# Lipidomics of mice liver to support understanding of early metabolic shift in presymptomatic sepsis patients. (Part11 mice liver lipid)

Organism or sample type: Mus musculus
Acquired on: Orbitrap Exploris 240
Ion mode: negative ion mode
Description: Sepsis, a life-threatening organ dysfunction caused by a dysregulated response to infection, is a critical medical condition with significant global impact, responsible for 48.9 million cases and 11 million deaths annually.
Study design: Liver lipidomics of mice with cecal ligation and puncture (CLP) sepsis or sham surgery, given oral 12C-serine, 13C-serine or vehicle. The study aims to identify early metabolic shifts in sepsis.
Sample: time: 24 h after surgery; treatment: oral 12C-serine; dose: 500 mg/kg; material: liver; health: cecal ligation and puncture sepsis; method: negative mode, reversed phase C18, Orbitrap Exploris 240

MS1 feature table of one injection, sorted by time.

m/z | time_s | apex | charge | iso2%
252.927 | 396 | 7.6e4 | - | -
566.835 | 396 | 6.9e4 | - | -
554.869 | 396 | 6.9e4 | - | -
204.957 | 396 | 6.6e4 | - | -
248.960 | 397 | 2.3e5 | - | -
570.846 | 397 | 1.8e5 | - | -
638.833 | 397 | 1.0e5 | - | -
456.862 | 397 | 8.0e4 | - | -
368.889 | 397 | 7.8e4 | - | -
778.515 | 397 | 7.6e4 | 1 | 53
833.591 | 397 | 7.3e4 | 1 | -
300.902 | 397 | 6.9e4 | - | -
250.847 | 397 | 6.4e4 | - | -
207.976 | 397 | 4.0e5 | - | -
931.678 | 397 | 2.9e5 | 1 | 19
310.931 | 397 | 2.8e5 | - | -
249.978 | 397 | 2.5e5 | - | -
235.926 | 397 | 2.4e5 | - | -
215.868 | 397 | 2.0e5 | - | -
485.272 | 397 | 1.7e5 | - | -
486.280 | 397 | 1.7e5 | 1 | -
514.275 | 397 | 1.7e5 | 1 | -
530.270 | 397 | 1.5e5 | 1 | -
217.866 | 397 | 1.5e5 | - | -
519.327 | 397 | 1.3e5 | 1 | 27
248.849 | 397 | 1.1e5 | - | -
529.279 | 397 | 8.6e4 | - | -
294.954 | 397 | 8.5e4 | - | -
277.184 | 397 | 8.1e4 | - | -
241.946 | 397 | 7.5e4 | - | -
378.858 | 397 | 7.2e4 | - | -
554.221 | 397 | 7.2e4 | - | -
706.820 | 397 | 6.8e4 | - | -
504.246 | 397 | 6.4e4 | - | -
421.226 | 398 | 3.4e5 | 1 | -
600.225 | 398 | 3.4e5 | 1 | 66
569.195 | 398 | 3.3e5 | 1 | -
563.334 | 398 | 2.9e5 | 1 | 20
508.876 | 398 | 2.2e5 | - | -
378.918 | 398 | 2.1e5 | - | -
239.949 | 398 | 2.0e5 | - | -
225.897 | 398 | 1.7e5 | - | -
343.994 | 398 | 1.6e5 | - | -
610.254 | 398 | 1.5e5 | 1 | 32
576.864 | 398 | 1.5e5 | - | -
208.977 | 398 | 1.4e5 | - | -
226.966 | 398 | 1.4e5 | - | -
599.228 | 398 | 9.9e4 | - | -
531.238 | 398 | 9.8e4 | - | -
222.028 | 398 | 9.8e4 | - | -
575.357 | 398 | 9.5e4 | - | -
560.212 | 398 | 9.1e4 | - | -
545.232 | 398 | 6.6e4 | - | -
887.671 | 399 | 2.9e5 | 1 | 16
545.347 | 399 | 2.5e5 | 1 | -
531.350 | 399 | 1.8e5 | - | -
544.350 | 399 | 1.2e5 | - | -
605.381 | 399 | 1.0e5 | - | -
562.338 | 399 | 8.9e4 | - | -
424.911 | 399 | 8.4e4 | - | -
572.196 | 399 | 8.0e4 | - | -
446.845 | 399 | 7.8e4 | - | -
289.938 | 399 | 6.8e4 | - | -
529.237 | 399 | 6.6e4 | - | -
561.374 | 399 | 7.8e4 | - | -
737.536 | 401 | 2.2e5 | 1 | 29
945.511 | 401 | 1.9e5 | 1 | -
883.538 | 401 | 1.7e5 | 1 | -
764.554 | 401 | 7.0e4 | - | -
1075.468 | 401 | 6.4e4 | 1 | -
877.523 | 401 | 3.4e5 | 1 | 19
799.527 | 401 | 1.2e5 | - | -
805.525 | 401 | 1.1e5 | - | -
885.549 | 402 | 1.2e5 | - | -
239.903 | 402 | 1.1e5 | - | -
512.166 | 402 | 1.1e5 | - | -
1179.465 | 402 | 9.3e4 | - | -
1007.482 | 402 | 7.0e4 | - | -
832.536 | 402 | 6.4e4 | - | -
859.533 | 403 | 1.0e5 | 1 | -
1039.485 | 403 | 1.0e5 | 1 | -
988.542 | 403 | 1.6e5 | - | -
465.247 | 403 | 1.4e5 | - | -
939.161 | 403 | 1.4e5 | 1 | 91
1094.497 | 403 | 7.3e4 | - | -
1050.512 | 404 | 1.9e5 | - | -
203.074 | 404 | 1.8e5 | - | -
780.480 | 404 | 1.6e5 | 1 | -
863.536 | 404 | 1.5e5 | - | -
1000.489 | 404 | 1.0e5 | - | -
878.216 | 404 | 8.6e4 | - | -
445.238 | 404 | 8.6e4 | - | -
344.135 | 404 | 7.2e4 | - | -
925.503 | 404 | 6.7e4 | - | -
982.523 | 405 | 4.0e5 | 1 | -
727.107 | 405 | 1.6e5 | - | -
377.272 | 405 | 1.5e5 | - | -
964.540 | 405 | 3.9e5 | - | -
817.157 | 405 | 3.1e5 | 1 | 56
996.494 | 405 | 1.4e5 | - | -
